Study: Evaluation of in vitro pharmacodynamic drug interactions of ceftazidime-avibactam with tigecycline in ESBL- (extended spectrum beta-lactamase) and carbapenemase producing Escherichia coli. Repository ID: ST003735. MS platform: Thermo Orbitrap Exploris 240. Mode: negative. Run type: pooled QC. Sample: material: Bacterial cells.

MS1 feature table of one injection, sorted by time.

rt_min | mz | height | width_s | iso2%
12.12 | 61.018 | 2.0e6 | 6 | -
12.12 | 136.044 | 1.8e5 | 8 | -
12.12 | 313.931 | 1.2e5 | 25 | -
12.14 | 89.024 | 3.4e5 | 17 | -
12.16 | 146.966 | 1.4e6 | 2 | -
12.17 | 83.025 | 4.1e5 | 3 | -
12.17 | 131.035 | 2.3e5 | 12 | -
12.17 | 106.041 | 1.9e5 | 3 | -
12.20 | 306.050 | 3.6e5 | 7 | -
12.20 | 243.099 | 2.8e5 | 6 | -
12.21 | 146.966 | 1.9e6 | 6 | -
12.22 | 61.018 | 1.9e6 | 5 | -
12.22 | 119.947 | 9.6e4 | 16 | -
12.23 | 156.991 | 4.6e5 | 11 | -
12.23 | 89.025 | 3.1e5 | 6 | -
12.25 | 217.003 | 5.3e5 | 459 | -
12.25 | 172.958 | 2.7e5 | 24 | -
12.27 | 247.094 | 1.6e5 | 6 | -
12.27 | 106.041 | 1.5e5 | 2 | -
12.27 | 196.994 | 1.2e5 | 22 | -
12.29 | 410.028 | 7.8e4 | 9 | -
12.32 | 147.030 | 2.0e6 | 3 | -
12.32 | 83.025 | 3.9e5 | 9 | -
12.32 | 250.982 | 1.6e5 | 24 | -
12.33 | 127.001 | 2.2e5 | 99 | -
12.34 | 132.868 | 2.6e5 | 30 | -
12.34 | 179.038 | 1.7e5 | 36 | -
12.34 | 278.001 | 1.1e5 | 28 | -
12.35 | 208.935 | 2.8e5 | 24 | -
12.35 | 562.048 | 2.1e5 | 4 | -
12.35 | 383.548 | 1.2e5 | 7 | -
12.36 | 155.002 | 5.9e5 | 11 | -
12.36 | 134.865 | 1.6e5 | 23 | -
12.36 | 401.529 | 1.1e5 | 9 | -
12.36 | 232.008 | 8.0e4 | 7 | -
12.37 | 393.542 | 3.6e5 | 9 | -
12.37 | 606.074 | 2.4e5 | 5 | -
12.37 | 766.107 | 2.2e5 | 10 | -
12.38 | 255.110 | 1.5e5 | 6 | -
12.38 | 210.932 | 1.1e5 | 24 | -
12.38 | 134.866 | 8.9e4 | 24 | -
12.38 | 788.089 | 8.5e4 | 8 | -
12.39 | 273.121 | 7.6e5 | 5 | -
12.40 | 235.954 | 1.2e5 | 25 | -
12.41 | 96.970 | 1.0e6 | 2 | -
12.41 | 134.895 | 9.7e5 | 32 | -
12.43 | 236.953 | 6.8e5 | 25 | -
12.43 | 129.019 | 4.5e5 | 8 | -
12.43 | 246.955 | 1.9e5 | 4 | -
12.43 | 184.955 | 8.7e4 | 4 | -
12.43 | 251.004 | 8.0e4 | 4 | -
12.44 | 272.883 | 1.2e6 | 2 | -
12.44 | 195.906 | 8.7e5 | 3 | -
12.44 | 192.912 | 3.0e5 | 3 | -
12.44 | 176.936 | 2.4e5 | 2 | -
12.44 | 273.883 | 1.9e5 | 3 | -
12.44 | 350.861 | 1.4e5 | 2 | -
12.44 | 196.902 | 1.4e5 | 3 | -
12.44 | 237.953 | 9.9e4 | 25 | -
12.44 | 160.025 | 8.4e4 | 3 | -
12.44 | 274.880 | 8.3e4 | 4 | -
12.45 | 182.997 | 2.9e5 | 12 | -
12.45 | 245.114 | 2.3e5 | 6 | -
12.45 | 227.104 | 7.8e4 | 6 | -
12.48 | 174.947 | 7.0e5 | 19 | -
12.48 | 73.030 | 4.6e5 | 5 | -
12.48 | 179.885 | 1.2e5 | 10 | -
12.49 | 334.880 | 1.9e5 | 7 | -
12.49 | 278.950 | 1.5e5 | 9 | -
12.49 | 158.926 | 1.1e5 | 7 | -
12.50 | 78.959 | 1.8e6 | 4 | -
12.50 | 292.924 | 5.6e5 | 7 | -
12.50 | 152.986 | 4.5e5 | 6 | -
12.50 | 412.883 | 2.9e5 | 9 | -
12.50 | 428.857 | 1.1e5 | 9 | -
12.50 | 207.992 | 1.0e5 | 11 | -
12.51 | 197.895 | 1.4e6 | 10 | -
12.51 | 178.884 | 1.2e6 | 9 | -
12.51 | 194.901 | 5.8e5 | 6 | -
12.51 | 231.099 | 4.5e5 | 6 | -
12.51 | 314.906 | 4.3e5 | 11 | -
12.51 | 178.973 | 2.3e5 | 16 | -
12.51 | 213.088 | 2.2e5 | 5 | -
12.51 | 296.820 | 1.9e5 | 8 | -
12.51 | 229.012 | 1.6e5 | 8 | -
12.51 | 330.880 | 1.4e5 | 11 | -
12.51 | 329.076 | 1.0e5 | 6 | -
12.51 | 198.983 | 9.2e4 | 16 | -
12.51 | 354.839 | 8.3e4 | 11 | -
12.52 | 216.929 | 3.7e5 | 12 | -
12.52 | 232.903 | 1.3e5 | 14 | -
12.52 | 532.841 | 9.6e4 | 9 | -
12.53 | 254.913 | 4.3e5 | 15 | -
12.53 | 106.041 | 1.9e5 | 2 | -
12.53 | 184.986 | 1.3e5 | 19 | -
12.54 | 198.918 | 1.4e5 | 12 | -
12.54 | 434.865 | 1.3e5 | 12 | -
12.55 | 155.002 | 4.8e5 | 3 | -
12.55 | 184.959 | 9.0e4 | 6 | -
12.56 | 152.987 | 1.1e6 | 5 | 5
12.56 | 194.901 | 4.0e5 | 7 | -
12.56 | 314.880 | 1.3e5 | 17 | -
12.56 | 166.975 | 1.2e5 | 6 | -
12.56 | 240.018 | 1.1e5 | 5 | -
12.57 | 236.903 | 1.6e5 | 14 | -
12.57 | 450.839 | 9.2e4 | 13 | -
12.57 | 352.862 | 8.8e4 | 14 | -
12.57 | 257.975 | 8.8e4 | 5 | -
12.60 | 336.888 | 1.3e5 | 14 | -
12.63 | 234.914 | 1.3e5 | 13 | -
12.64 | 217.083 | 1.4e5 | 5 | -
12.64 | 304.979 | 8.6e4 | 17 | -
12.65 | 272.883 | 9.2e5 | 16 | -
12.65 | 106.041 | 1.8e5 | 2 | -
12.65 | 273.883 | 1.6e5 | 17 | -
12.65 | 350.861 | 1.1e5 | 6 | -
12.65 | 314.930 | 8.1e4 | 8 | -
12.65 | 274.880 | 7.9e4 | 7 | -
12.66 | 192.912 | 2.5e5 | 16 | -
12.66 | 252.924 | 1.2e5 | 14 | -
12.67 | 89.024 | 3.7e5 | 52 | -
12.67 | 523.999 | 1.1e5 | 7 | -
12.68 | 274.872 | 1.3e6 | 11 | -
12.68 | 155.002 | 5.5e5 | 12 | -
12.68 | 352.850 | 2.5e5 | 11 | -
12.68 | 275.872 | 2.1e5 | 11 | -
12.68 | 545.981 | 1.6e5 | 6 | -
12.68 | 565.071 | 1.2e5 | 4 | -
12.68 | 268.916 | 9.8e4 | 12 | -
12.70 | 61.018 | 2.0e6 | 4 | -
12.70 | 73.030 | 5.0e5 | 13 | -
12.70 | 87.009 | 7.6e4 | 44 | -
12.71 | 685.006 | 1.8e5 | 5 | -
12.71 | 603.004 | 1.4e5 | 6 | -
12.71 | 643.025 | 8.1e4 | 4 | -
12.71 | 706.988 | 8.0e4 | 4 | -
12.72 | 61.018 | 2.2e6 | 4 | -
12.72 | 62.784 | 8.6e5 | 3 | -
12.72 | 83.025 | 4.9e5 | 34 | -
12.72 | 587.030 | 3.8e5 | 6 | -
12.72 | 65.015 | 2.6e5 | 43 | -
12.72 | 463.978 | 9.7e4 | 7 | -
12.72 | 91.030 | 8.7e4 | 45 | -
12.72 | 265.148 | 8.0e4 | 21 | -
12.73 | 448.005 | 2.1e5 | 8 | -
12.74 | 179.038 | 1.4e5 | 4 | -
12.75 | 191.020 | 1.0e6 | 17 | -
12.75 | 168.981 | 2.2e5 | 7 | -
12.75 | 133.992 | 1.4e5 | 28 | -
12.76 | 96.970 | 2.1e6 | 3 | -
12.76 | 61.018 | 2.0e6 | 2 | -
12.76 | 195.906 | 8.0e5 | 13 | -
12.76 | 618.085 | 5.8e5 | 4 | 5
12.76 | 259.023 | 2.4e5 | 5 | -
12.76 | 421.970 | 1.3e5 | 3 | -
12.76 | 196.902 | 1.2e5 | 12 | -
12.76 | 200.986 | 9.9e4 | 6 | -
12.77 | 420.022 | 2.1e5 | 6 | -
12.78 | 205.035 | 1.7e5 | 20 | -
12.78 | 121.030 | 1.3e5 | 114 | -
12.78 | 154.966 | 8.9e4 | 18 | -
12.78 | 442.004 | 7.8e4 | 7 | -
12.79 | 147.030 | 7.7e5 | 14 | -
12.79 | 133.014 | 6.6e5 | 22 | -
12.79 | 233.078 | 5.8e5 | 9 | -
12.79 | 165.019 | 4.0e5 | 96 | -
12.80 | 155.002 | 6.0e5 | 8 | -
12.80 | 124.020 | 2.0e5 | 4 | -
12.80 | 106.041 | 1.8e5 | 2 | -
12.80 | 404.048 | 7.8e4 | 7 | -
12.81 | 61.018 | 2.0e6 | 4 | -
12.81 | 345.008 | 9.5e4 | 10 | -
12.82 | 96.970 | 1.7e6 | 7 | -
12.82 | 248.030 | 8.6e4 | 13 | -
12.82 | 356.104 | 7.8e4 | 26 | -
12.83 | 246.028 | 2.5e5 | 12 | -
12.83 | 269.013 | 2.3e5 | 16 | -
12.83 | 366.990 | 1.1e5 | 16 | -
12.83 | 246.034 | 1.1e5 | 12 | -
12.83 | 284.987 | 8.7e4 | 17 | -
12.85 | 138.971 | 8.7e4 | 31 | -
12.86 | 61.018 | 2.0e6 | 6 | -
12.86 | 261.038 | 1.5e6 | 6 | 2
12.86 | 219.062 | 2.5e5 | 6 | 7
12.90 | 134.895 | 6.7e5 | 4 | -
12.91 | 137.105 | 1.3e5 | 261 | -
12.92 | 338.544 | 1.9e6 | 6 | -
12.92 | 678.095 | 5.3e5 | 6 | 7
12.92 | 71.014 | 3.2e5 | 3 | -
12.92 | 700.077 | 7.8e4 | 5 | -
12.93 | 349.535 | 1.3e5 | 6 | -
12.95 | 115.004 | 1.5e6 | 3 | -
12.97 | 71.014 | 4.9e5 | 4 | -
12.97 | 106.041 | 1.9e5 | 2 | -
12.97 | 259.022 | 1.7e5 | 6 | -
12.97 | 122.980 | 9.6e4 | 20 | -
12.98 | 61.018 | 1.9e6 | 2 | -
12.98 | 115.004 | 1.6e6 | 4 | 1
12.98 | 96.970 | 1.0e6 | 4 | -
12.99 | 156.991 | 4.0e5 | 6 | -
13.01 | 289.033 | 3.7e5 | 6 | -
13.04 | 73.030 | 4.6e5 | 12 | -
13.07 | 313.931 | 2.2e5 | 36 | -
13.07 | 179.038 | 1.7e5 | 33 | -
13.07 | 78.959 | 1.2e5 | 6 | -
13.08 | 235.954 | 2.1e5 | 40 | -
13.08 | 374.063 | 1.4e5 | 6 | -
13.09 | 362.051 | 9.8e5 | 6 | 2
13.09 | 173.009 | 9.2e5 | 6 | -
13.09 | 155.002 | 6.3e5 | 15 | -
13.09 | 156.991 | 4.0e5 | 2 | -
13.09 | 129.019 | 4.0e5 | 4 | -
13.09 | 85.030 | 1.4e5 | 8 | -
13.10 | 189.052 | 3.5e5 | 5 | -
13.10 | 601.162 | 1.0e5 | 4 | -
13.11 | 639.109 | 1.2e6 | 6 | 6
13.11 | 208.935 | 4.4e5 | 35 | -
13.11 | 210.932 | 1.7e5 | 35 | -
13.12 | 106.041 | 2.7e5 | 3 | -
13.12 | 65.015 | 2.4e5 | 31 | -
13.12 | 203.068 | 9.2e4 | 6 | -
13.13 | 83.025 | 4.9e5 | 46 | -
13.13 | 242.151 | 1.2e5 | 9 | -
13.15 | 89.024 | 3.5e5 | 10 | -
13.16 | 156.991 | 3.9e5 | 11 | -
13.18 | 288.909 | 8.2e4 | 29 | -
13.22 | 61.018 | 1.9e6 | 6 | -
13.22 | 172.958 | 2.7e5 | 28 | -
13.22 | 78.959 | 9.0e4 | 5 | -
13.23 | 402.996 | 9.4e5 | 8 | 3
13.23 | 423.031 | 1.4e5 | 20 | -
13.23 | 424.977 | 9.9e4 | 8 | -
13.25 | 286.912 | 1.6e5 | 31 | -
13.31 | 250.982 | 2.1e5 | 32 | -
13.31 | 232.925 | 1.1e5 | 30 | -
13.32 | 146.966 | 5.8e5 | 26 | -
13.32 | 156.991 | 4.0e5 | 14 | -
13.32 | 179.038 | 1.6e5 | 3 | -
13.33 | 61.018 | 1.8e6 | 3 | -
13.34 | 106.041 | 3.2e5 | 6 | -
13.34 | 460.205 | 1.1e5 | 7 | -
13.34 | 91.030 | 1.1e5 | 58 | -
13.37 | 278.001 | 1.7e5 | 33 | -
13.39 | 61.018 | 1.8e6 | 4 | -
13.39 | 553.224 | 2.5e5 | 6 | 6
13.39 | 569.198 | 8.6e4 | 6 | -
13.39 | 252.979 | 7.7e4 | 33 | -
13.41 | 194.906 | 2.0e6 | 16 | -
13.42 | 356.172 | 8.6e4 | 41 | -
13.44 | 96.960 | 1.1e6 | 3 | -
13.46 | 241.058 | 9.3e5 | 4 | -
13.46 | 194.909 | 1.1e5 | 3 | 105
13.46 | 223.047 | 8.4e4 | 4 | -
13.47 | 61.018 | 2.0e6 | 4 | -
13.47 | 116.929 | 6.6e5 | 46 | -
13.47 | 259.023 | 5.3e5 | 6 | -
13.47 | 364.083 | 8.0e4 | 5 | -
13.48 | 134.895 | 9.7e5 | 58 | -
13.48 | 136.892 | 2.9e5 | 36 | -
13.48 | 149.009 | 2.1e5 | 6 | -
13.48 | 339.026 | 1.7e5 | 3 | -
13.48 | 133.992 | 1.3e5 | 13 | -
13.48 | 273.891 | 9.3e4 | 5 | -
13.48 | 822.626 | 9.2e4 | 10 | -
13.49 | 195.906 | 1.1e6 | 6 | 2
13.49 | 133.014 | 1.1e6 | 19 | -
13.49 | 191.020 | 7.5e5 | 4 | -
13.49 | 174.938 | 3.7e5 | 3 | -
13.49 | 192.912 | 3.6e5 | 6 | -
13.49 | 236.988 | 2.2e5 | 4 | -
13.49 | 196.895 | 2.1e5 | 3 | -
13.49 | 205.035 | 1.7e5 | 6 | -
13.49 | 252.915 | 1.7e5 | 3 | -
13.49 | 138.971 | 1.4e5 | 4 | -
13.49 | 135.895 | 1.2e5 | 18 | -
13.49 | 98.956 | 1.2e5 | 4 | -
13.49 | 237.953 | 1.2e5 | 8 | -
13.49 | 216.910 | 1.1e5 | 6 | -
13.49 | 265.148 | 9.3e4 | 5 | -
13.49 | 311.169 | 7.8e4 | 5 | -
13.50 | 141.017 | 2.1e6 | 2 | -
13.50 | 236.953 | 7.5e5 | 12 | -
13.50 | 155.002 | 6.5e5 | 15 | -
13.56 | 141.017 | 2.2e6 | 4 | -
13.56 | 386.017 | 1.4e5 | 9 | -
13.58 | 155.002 | 6.7e5 | 9 | -
13.59 | 235.954 | 2.2e5 | 24 | -
13.60 | 61.018 | 1.9e6 | 5 | -
13.60 | 89.024 | 3.5e5 | 21 | -
13.61 | 146.966 | 3.7e5 | 4 | -
13.65 | 73.030 | 4.7e5 | 11 | -
13.65 | 278.001 | 1.8e5 | 24 | -
13.65 | 60.017 | 8.7e4 | 4 | -
13.66 | 179.038 | 1.8e5 | 20 | -
13.67 | 146.966 | 4.3e5 | 12 | -
13.67 | 258.039 | 2.0e5 | 8 | -
13.67 | 288.909 | 8.4e4 | 19 | -
13.69 | 313.931 | 2.6e5 | 19 | -
13.69 | 60.019 | 8.0e4 | 6 | -
13.70 | 184.986 | 5.9e5 | 4 | -
13.70 | 73.030 | 4.1e5 | 4 | -
13.70 | 232.925 | 1.3e5 | 19 | -
13.72 | 61.018 | 1.9e6 | 2 | -
13.72 | 208.935 | 5.0e5 | 24 | -
13.74 | 286.912 | 1.9e5 | 21 | -
13.74 | 517.226 | 1.0e5 | 8 | -
13.76 | 250.982 | 2.2e5 | 25 | -
13.77 | 106.041 | 1.9e5 | 6 | -
13.77 | 179.038 | 1.6e5 | 7 | -
13.78 | 155.002 | 6.6e5 | 8 | -
13.78 | 156.991 | 3.6e5 | 9 | -
13.78 | 252.979 | 9.7e4 | 24 | -
13.81 | 210.932 | 2.0e5 | 24 | -
13.83 | 133.014 | 1.2e6 | 7 | -
13.83 | 156.991 | 3.6e5 | 2 | -
13.83 | 808.622 | 2.3e5 | 9 | -
13.84 | 220.971 | 8.3e4 | 26 | -
13.86 | 429.088 | 5.2e5 | 19 | -
13.86 | 340.113 | 2.1e5 | 6 | -
13.87 | 156.991 | 3.7e5 | 7 | -
13.87 | 356.087 | 9.6e4 | 5 | -
13.88 | 73.030 | 4.7e5 | 11 | -
13.88 | 179.038 | 1.8e5 | 13 | -
13.90 | 61.018 | 2.0e6 | 3 | -
13.90 | 155.002 | 7.1e5 | 4 | -
13.92 | 274.141 | 2.9e5 | 5 | -
13.95 | 389.275 | 1.4e5 | 6 | -
13.96 | 61.018 | 2.2e6 | 7 | -
13.96 | 155.002 | 6.6e5 | 3 | -
13.96 | 412.154 | 1.8e5 | 8 | -
13.96 | 121.030 | 1.3e5 | 23 | -
13.96 | 428.127 | 8.3e4 | 7 | -
13.96 | 314.966 | 8.1e4 | 7 | -
13.97 | 779.342 | 3.7e5 | 5 | 12
13.97 | 489.093 | 2.0e5 | 7 | -
13.97 | 801.324 | 1.8e5 | 6 | -
13.97 | 487.145 | 7.8e4 | 6 | -
13.98 | 445.088 | 4.2e5 | 6 | 42
13.98 | 149.009 | 1.8e5 | 6 | -
13.98 | 97.293 | 1.1e5 | 5 | -
13.98 | 487.135 | 1.1e5 | 7 | -
13.98 | 235.992 | 7.6e4 | 8 | -
13.99 | 411.150 | 9.9e5 | 9 | -
13.99 | 191.020 | 7.2e5 | 8 | -
13.99 | 427.124 | 4.2e5 | 8 | -
13.99 | 386.121 | 1.1e5 | 6 | -
13.99 | 338.067 | 8.1e4 | 5 | -
14.00 | 505.988 | 1.2e6 | 10 | 3
14.00 | 73.030 | 5.0e5 | 9 | -
14.00 | 83.025 | 4.6e5 | 19 | -
14.00 | 89.024 | 4.1e5 | 19 | -
14.00 | 236.988 | 3.3e5 | 8 | -
14.00 | 426.023 | 2.4e5 | 11 | -
14.00 | 205.035 | 2.1e5 | 9 | -
14.01 | 106.041 | 2.5e5 | 2 | -
14.01 | 263.475 | 1.8e5 | 9 | -
14.02 | 433.132 | 1.4e5 | 11 | -
14.02 | 341.147 | 1.4e5 | 5 | -
14.02 | 344.147 | 8.1e4 | 6 | -
14.03 | 155.002 | 7.0e5 | 16 | -
14.03 | 449.106 | 1.2e5 | 12 | -
14.03 | 527.970 | 1.1e5 | 8 | -
14.04 | 61.018 | 2.1e6 | 3 | -
14.06 | 134.895 | 4.7e5 | 4 | -
14.06 | 106.041 | 1.4e5 | 5 | -
14.07 | 61.018 | 2.0e6 | 3 | -
14.07 | 65.015 | 2.2e5 | 43 | -
14.08 | 141.017 | 2.1e6 | 9 | -
14.09 | 195.906 | 3.1e5 | 13 | -
14.10 | 235.954 | 2.4e5 | 13 | -
14.11 | 423.993 | 8.8e4 | 7 | -
14.12 | 402.012 | 8.8e5 | 7 | 3
14.12 | 208.935 | 5.7e5 | 11 | -
14.12 | 210.932 | 2.3e5 | 11 | -
14.12 | 273.883 | 7.8e4 | 9 | -
14.13 | 73.030 | 4.4e5 | 3 | -
14.13 | 272.883 | 3.7e5 | 10 | -
14.13 | 313.931 | 2.5e5 | 9 | -
14.13 | 275.089 | 1.7e5 | 7 | -
14.13 | 288.909 | 8.2e4 | 9 | -
14.15 | 286.912 | 2.0e5 | 9 | -
14.19 | 156.991 | 3.8e5 | 18 | -
14.20 | 604.070 | 2.3e5 | 5 | -
14.21 | 83.025 | 4.3e5 | 6 | -
14.21 | 620.053 | 2.9e5 | 6 | 7
14.24 | 73.030 | 4.7e5 | 9 | -
14.25 | 106.041 | 5.8e5 | 3 | -
14.25 | 264.102 | 9.1e4 | 15 | -
14.25 | 124.052 | 7.8e4 | 3 | -
14.26 | 61.018 | 2.1e6 | 3 | -
14.26 | 162.098 | 2.1e5 | 9 | -
14.26 | 539.388 | 1.7e5 | 7 | -
14.27 | 178.121 | 6.0e5 | 9 | -
14.27 | 261.128 | 3.6e5 | 16 | -
14.27 | 381.239 | 2.4e5 | 9 | -
14.27 | 533.368 | 1.4e5 | 7 | -
14.27 | 395.234 | 1.0e5 | 9 | -
14.27 | 397.213 | 1.0e5 | 9 | -
14.27 | 569.345 | 1.0e5 | 7 | -
14.28 | 136.100 | 6.7e5 | 9 | -
